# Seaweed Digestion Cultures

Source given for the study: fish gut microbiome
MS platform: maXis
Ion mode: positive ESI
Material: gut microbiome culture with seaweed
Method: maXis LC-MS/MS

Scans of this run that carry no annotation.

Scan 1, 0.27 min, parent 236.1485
Mass: 80.947; 84.958; 98.972; 99.979; 100.111; 110.008; 117.988; 128.018; 136.000; 144.100; 147.036; 162.903; 164.900; 172.933; 174.929; 190.910; 198.923; 200.922; 210.951; 218.926; 236.147
I(rel): 5; 8; 4; 10; 8; 4; 8; 6; 5; 20; 4; 5; 4; 5; 6; 7; 4; 4; 6; 5; 100

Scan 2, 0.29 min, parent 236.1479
Mass: 84.959; 86.991; 98.976; 99.979; 100.109; 100.986; 101.008; 101.976; 117.988; 136.922; 139.023; 143.016; 144.100; 145.106; 166.864; 174.927; 192.908; 212.919; 216.935; 218.919; 236.147
I(rel): 10; 5; 4; 9; 7; 3; 3; 5; 5; 4; 3; 4; 17; 3; 5; 3; 3; 3; 3; 3; 100

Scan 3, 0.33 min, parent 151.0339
Mass: 82.012; 83.017; 86.992; 87.993; 96.989; 97.988; 100.023; 101.009; 105.002; 106.003; 110.008; 110.033; 111.009; 118.034; 123.012; 128.018; 129.019; 130.015; 133.978; 137.999; 146.026
I(rel): 10; 5; 100; 19; 14; 11; 9; 5; 34; 5; 48; 12; 13; 9; 15; 41; 10; 5; 5; 5; 9

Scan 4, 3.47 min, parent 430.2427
Mass: 84.080; 115.037; 123.113; 159.064; 160.065; 216.121; 217.126; 299.198; 430.241
I(rel): 9; 9; 13; 28; 7; 100; 13; 5; 8

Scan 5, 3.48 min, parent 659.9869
Mass: 657.368; 658.370
I(rel): 100; 40

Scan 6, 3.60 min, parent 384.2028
Mass: 161.062; 384.203
I(rel): 20; 100

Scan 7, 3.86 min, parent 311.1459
Mass: 92.048; 99.043; 108.043; 123.039; 124.047; 125.057; 127.047; 141.054; 154.061; 155.065; 156.010; 156.075; 157.015; 157.077; 173.057; 218.021; 230.078; 245.100
I(rel): 12; 3; 27; 2; 2; 2; 2; 4; 8; 5; 61; 100; 5; 9; 6; 16; 3; 12

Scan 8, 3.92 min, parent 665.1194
Mass: 123.039; 209.080; 292.122; 311.086; 333.062; 334.067; 353.155; 355.046; 356.047; 357.048; 357.159
I(rel): 5; 5; 5; 7; 27; 5; 6; 100; 15; 7; 8

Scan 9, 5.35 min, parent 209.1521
Mass: 84.961; 105.068; 107.084; 119.085; 123.081; 137.059; 139.075; 151.074; 151.110; 152.082; 153.091; 179.106; 193.122; 194.129; 209.152
I(rel): 6; 11; 6; 6; 14; 15; 6; 24; 9; 6; 8; 55; 40; 34; 100

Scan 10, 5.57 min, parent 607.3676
Mass: 191.024; 607.366
I(rel): 1; 100

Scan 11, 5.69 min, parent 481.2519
Mass: 123.041; 193.083; 237.108; 306.765; 323.079; 339.246; 362.239; 401.287; 402.290; 403.286; 463.227; 481.250
I(rel): 5; 8; 9; 6; 13; 11; 5; 100; 24; 7; 5; 64

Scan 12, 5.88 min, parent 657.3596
Mass: 123.039; 123.079; 138.909; 181.082; 307.148; 309.126; 359.221; 367.112; 471.224; 515.354; 516.352; 559.379; 577.392; 578.386; 579.402; 639.342; 657.359
I(rel): 3; 2; 3; 3; 3; 3; 3; 3; 2; 8; 2; 4; 43; 13; 5; 11; 100

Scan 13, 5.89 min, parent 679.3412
Mass: 123.042; 124.999; 169.023; 577.386; 578.398; 679.343
I(rel): 4; 6; 9; 43; 6; 100

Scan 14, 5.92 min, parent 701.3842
Mass: 137.054; 211.099; 310.768; 367.105; 411.144; 455.165; 543.217; 559.373; 604.404; 621.419; 622.419; 623.424; 683.370; 701.384
I(rel): 3; 3; 3; 4; 3; 3; 3; 6; 3; 33; 8; 5; 10; 100

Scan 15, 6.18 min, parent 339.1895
Mass: 119.091; 121.099; 123.078; 164.920; 213.128; 229.078; 337.162; 339.190
I(rel): 5; 9; 5; 6; 5; 12; 5; 100

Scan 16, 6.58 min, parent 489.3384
Mass: 80.947; 123.040; 138.906; 140.899; 196.865; 197.077; 315.192; 371.162; 489.339
I(rel): 10; 6; 13; 8; 5; 6; 8; 7; 100

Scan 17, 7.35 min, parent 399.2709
Mass: 123.079; 164.922; 209.079; 399.269
I(rel): 5; 12; 5; 100

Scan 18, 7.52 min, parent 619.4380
Mass: 125.992; 208.963; 248.974; 329.159; 329.958; 331.951; 351.963; 352.941; 393.966; 411.980; 413.980; 415.966; 416.961; 455.993; 457.983; 475.997; 477.989; 540.004; 541.015; 558.018; 602.024; 619.440
I(rel): 5; 4; 3; 3; 7; 8; 5; 4; 10; 5; 9; 6; 4; 8; 5; 11; 18; 70; 5; 23; 4; 100

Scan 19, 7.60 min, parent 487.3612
Mass: 80.947; 137.058; 138.905; 195.100; 196.862; 198.860; 254.821; 256.818; 263.044; 319.109; 320.111; 375.173; 376.167; 431.229; 487.360
I(rel): 4; 5; 7; 2; 3; 2; 6; 4; 10; 18; 3; 23; 3; 4; 100

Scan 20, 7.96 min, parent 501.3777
Mass: 181.082; 193.079; 195.098; 198.862; 221.112; 237.104; 501.376
I(rel): 2; 3; 3; 3; 3; 3; 100

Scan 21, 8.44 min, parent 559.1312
Mass: 80.948; 121.098; 123.040; 139.110; 193.088; 196.862; 197.080; 216.923; 223.105; 225.069; 251.116; 253.101; 293.182; 311.147; 357.066; 557.263; 557.350; 559.130
I(rel): 1; 1; 3; 2; 1; 3; 2; 2; 1; 2; 1; 2; 1; 1; 3; 2; 1; 100

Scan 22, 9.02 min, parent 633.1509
Mass: 123.038; 137.056; 153.051; 179.066; 181.082; 193.084; 196.864; 197.074; 206.892; 211.091; 223.064; 238.858; 242.849; 256.821; 267.121; 311.188; 351.176; 355.067; 357.064; 358.078; 631.455; 633.150
I(rel): 1; 1; 1; 1; 1; 1; 1; 1; 1; 1; 1; 1; 1; 1; 1; 1; 1; 1; 3; 1; 1; 100

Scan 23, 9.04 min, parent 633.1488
Mass: 80.948; 95.084; 123.042; 163.073; 178.094; 181.081; 184.888; 195.097; 196.861; 209.078; 221.078; 223.100; 237.110; 243.847; 249.115; 283.115; 291.119; 302.803; 307.230; 631.331; 631.452; 633.148
I(rel): 9; 5; 17; 4; 5; 11; 7; 9; 9; 5; 4; 4; 6; 7; 5; 4; 6; 4; 5; 5; 8; 100

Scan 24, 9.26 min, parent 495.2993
Mass: 121.061; 123.041; 139.077; 165.052; 179.067; 181.082; 191.066; 193.081; 195.098; 197.075; 198.863; 209.077; 221.115; 223.098; 235.129; 237.112; 253.103; 367.172; 437.203; 493.229; 493.279; 495.299
I(rel): 4; 11; 4; 3; 8; 4; 3; 5; 3; 4; 3; 6; 4; 3; 4; 5; 3; 3; 4; 3; 4; 100

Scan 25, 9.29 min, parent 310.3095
Mass: 80.948; 98.059; 109.101; 111.077; 123.040; 135.114; 137.056; 237.108; 242.247; 251.121; 253.108
I(rel): 39; 52; 36; 46; 88; 67; 42; 100; 44; 90; 52

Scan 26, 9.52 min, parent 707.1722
Mass: 123.039; 179.067; 181.084; 193.078; 197.078; 198.860; 209.078; 211.091; 223.092; 235.133; 237.105; 242.844; 251.128; 295.149; 302.798; 323.154; 327.138; 339.139; 349.169; 409.189; 705.455; 707.169
I(rel): 3; 2; 2; 1; 1; 1; 2; 1; 2; 1; 2; 1; 2; 2; 1; 1; 1; 1; 2; 1; 2; 100

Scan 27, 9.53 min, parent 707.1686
Mass: 80.947; 123.041; 123.082; 132.984; 138.906; 165.049; 179.069; 193.084; 197.075; 209.077; 211.090; 221.113; 237.109; 253.104; 299.062; 300.805; 307.149; 309.130; 351.174; 705.360; 705.473; 707.170
I(rel): 3; 9; 3; 3; 3; 3; 3; 9; 6; 4; 4; 3; 8; 3; 3; 3; 3; 3; 3; 5; 3; 100

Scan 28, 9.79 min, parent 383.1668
Mass: 80.946; 121.062; 123.040; 123.079; 137.055; 165.050; 181.084; 183.061; 195.098; 197.077; 209.075; 223.094; 237.107; 277.134; 295.147; 309.129; 323.141; 340.357; 341.359; 381.153; 381.186; 381.219
I(rel): 10; 10; 34; 8; 14; 8; 9; 13; 10; 15; 31; 13; 24; 12; 10; 7; 9; 100; 22; 8; 10; 7

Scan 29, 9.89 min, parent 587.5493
Mass: 123.040; 137.056; 179.070; 181.087; 193.082; 195.095; 196.864; 197.076; 209.078; 211.091; 223.090; 237.106; 251.127; 253.102; 265.105; 285.127; 309.128; 413.176; 487.403; 529.455; 585.487; 587.548
I(rel): 4; 2; 2; 3; 3; 2; 2; 5; 3; 3; 2; 3; 2; 4; 2; 2; 2; 2; 2; 5; 13; 100

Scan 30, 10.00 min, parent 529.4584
Mass: 80.947; 121.062; 123.040; 137.057; 179.067; 181.082; 195.096; 197.076; 207.096; 209.075; 223.091; 235.129; 237.108; 239.084; 251.085; 253.099; 267.122; 277.142; 295.154; 473.340; 527.448; 529.458
I(rel): 3; 3; 17; 9; 4; 4; 7; 8; 4; 10; 5; 3; 5; 3; 3; 4; 6; 4; 3; 3; 14; 100

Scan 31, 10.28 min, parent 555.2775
Mass: 83.059; 123.040; 137.057; 165.050; 177.085; 179.066; 181.083; 193.082; 197.077; 209.075; 221.112; 223.095; 235.129; 237.108; 251.122; 253.103; 267.120; 295.149; 311.144; 365.189; 553.267; 555.285
I(rel): 28; 100; 36; 26; 22; 28; 44; 41; 28; 27; 21; 22; 31; 63; 41; 39; 31; 23; 28; 22; 52; 22

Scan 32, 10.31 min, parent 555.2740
Mass: 80.947; 121.060; 123.040; 137.055; 177.087; 179.068; 181.082; 193.082; 195.061; 195.098; 197.076; 209.078; 223.092; 235.129; 237.108; 251.086; 251.126; 267.119; 295.150; 307.149; 311.146; 553.278
I(rel): 39; 48; 100; 65; 38; 36; 65; 59; 40; 54; 58; 69; 52; 39; 98; 46; 74; 60; 53; 50; 50; 92

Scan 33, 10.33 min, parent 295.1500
Mass: 90.976; 123.039; 179.066; 181.083; 193.085; 195.095; 196.105; 221.112; 223.093; 235.092; 235.130; 236.095; 237.108; 293.133; 295.150
I(rel): 5; 12; 100; 10; 6; 32; 7; 12; 10; 56; 18; 10; 95; 20; 20

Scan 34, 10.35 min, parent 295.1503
Mass: 97.061; 123.039; 137.054; 137.096; 179.067; 180.069; 181.081; 195.098; 196.103; 207.099; 209.078; 221.111; 223.090; 235.093; 235.131; 236.101; 237.107; 238.113; 293.133; 293.172; 295.152
I(rel): 8; 18; 8; 9; 90; 8; 8; 29; 7; 10; 5; 6; 11; 64; 20; 8; 100; 15; 26; 8; 37

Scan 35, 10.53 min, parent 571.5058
Mass: 121.061; 123.040; 137.056; 179.066; 181.082; 193.083; 195.096; 197.077; 209.077; 223.091; 237.109; 239.088; 251.125; 253.105; 253.140; 267.117; 295.148; 311.145; 325.159; 569.313; 569.484; 571.505
I(rel): 3; 13; 4; 3; 4; 4; 3; 7; 5; 3; 6; 2; 5; 2; 3; 2; 2; 3; 2; 3; 4; 100

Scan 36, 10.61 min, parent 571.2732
Mass: 121.061; 123.040; 137.057; 179.066; 181.084; 193.081; 195.099; 197.077; 209.077; 211.092; 223.092; 237.107; 251.121; 253.103; 267.119; 279.122; 295.149; 309.130; 311.145; 568.563; 569.311; 569.489
I(rel): 21; 100; 40; 24; 36; 22; 27; 48; 35; 21; 28; 28; 40; 33; 20; 20; 25; 22; 23; 21; 28; 44

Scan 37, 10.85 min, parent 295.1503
Mass: 90.978; 123.040; 158.962; 179.066; 180.069; 181.081; 193.082; 195.098; 221.072; 221.116; 223.089; 235.092; 235.126; 236.105; 237.109; 238.114; 254.286; 265.110; 293.135; 293.172; 295.151
I(rel): 9; 24; 5; 81; 17; 15; 6; 11; 7; 15; 5; 43; 11; 5; 100; 7; 5; 5; 20; 11; 22

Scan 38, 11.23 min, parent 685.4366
Mass: 683.597; 685.436
I(rel): 1; 100

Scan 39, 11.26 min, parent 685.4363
Mass: 685.436
I(rel): 100

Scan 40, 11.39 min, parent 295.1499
Mass: 90.975; 95.084; 123.041; 137.053; 158.965; 163.072; 179.067; 179.100; 180.073; 195.098; 207.098; 221.113; 223.090; 235.092; 235.128; 236.091; 237.107; 238.109; 293.133; 293.172; 295.148
I(rel): 29; 7; 20; 5; 4; 4; 93; 7; 9; 26; 4; 8; 9; 34; 12; 6; 100; 11; 12; 7; 25

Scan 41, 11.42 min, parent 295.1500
Mass: 90.975; 123.040; 123.080; 124.044; 137.054; 137.095; 158.963; 179.066; 180.069; 193.080; 195.095; 207.098; 221.113; 235.094; 235.127; 236.094; 237.109; 238.112; 293.132; 293.169; 295.150
I(rel): 28; 17; 6; 4; 7; 4; 7; 81; 8; 7; 14; 4; 8; 55; 5; 6; 100; 12; 10; 12; 30

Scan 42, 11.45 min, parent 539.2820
Mass: 123.040; 137.056; 179.068; 181.083; 193.083; 209.078; 216.920; 237.109; 251.123; 256.263; 267.119; 281.294; 282.279; 283.283; 293.135; 295.150; 299.305; 300.310; 537.253; 537.307; 537.535; 539.284
I(rel): 9; 5; 3; 5; 6; 4; 4; 11; 5; 5; 3; 15; 100; 24; 5; 4; 21; 5; 8; 4; 5; 5

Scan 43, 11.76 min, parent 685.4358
Mass: 123.041; 137.057; 158.963; 175.032; 177.086; 181.083; 195.097; 197.077; 209.077; 216.922; 218.918; 226.951; 235.126; 237.107; 251.124; 253.105; 295.149; 311.148; 367.173; 683.357; 683.630; 685.437
I(rel): 6; 4; 4; 4; 4; 3; 4; 5; 4; 12; 6; 8; 4; 7; 5; 3; 6; 4; 3; 4; 10; 100

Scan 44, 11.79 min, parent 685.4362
Mass: 123.042; 137.056; 153.054; 158.963; 163.072; 179.067; 181.082; 193.078; 195.096; 197.079; 209.079; 216.920; 226.949; 237.109; 251.126; 267.120; 271.114; 295.149; 311.149; 683.343; 683.633; 685.436
I(rel): 13; 7; 4; 5; 4; 5; 6; 5; 7; 5; 4; 11; 14; 10; 4; 7; 5; 4; 6; 5; 17; 100

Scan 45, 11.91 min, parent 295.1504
Mass: 90.976; 123.040; 137.055; 158.961; 163.075; 179.066; 179.106; 180.069; 181.082; 195.100; 196.097; 207.098; 221.111; 223.094; 235.094; 235.131; 236.097; 237.108; 238.113; 293.138; 293.170; 295.151
I(rel): 55; 19; 5; 16; 5; 100; 5; 11; 5; 10; 5; 7; 6; 5; 50; 9; 10; 89; 9; 26; 9; 24

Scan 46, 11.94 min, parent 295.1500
Mass: 90.976; 123.039; 137.056; 153.053; 158.962; 179.066; 179.103; 180.071; 195.096; 221.113; 223.094; 226.950; 235.094; 235.128; 236.091; 237.108; 254.288; 255.290; 293.133; 293.167; 295.151
I(rel): 44; 20; 9; 6; 18; 100; 8; 13; 20; 5; 4; 5; 25; 17; 5; 96; 9; 4; 19; 12; 28

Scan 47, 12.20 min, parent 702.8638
Mass: 90.976; 158.962; 226.950; 227.954; 294.936; 362.924; 430.911
I(rel): 7; 23; 100; 3; 4; 16; 6

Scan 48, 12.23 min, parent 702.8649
Mass: 90.977; 123.040; 158.962; 200.950; 226.951; 227.953; 228.956; 280.893; 294.939; 311.149; 336.928; 362.925; 430.914
I(rel): 10; 2; 21; 5; 100; 2; 2; 4; 8; 2; 2; 12; 5
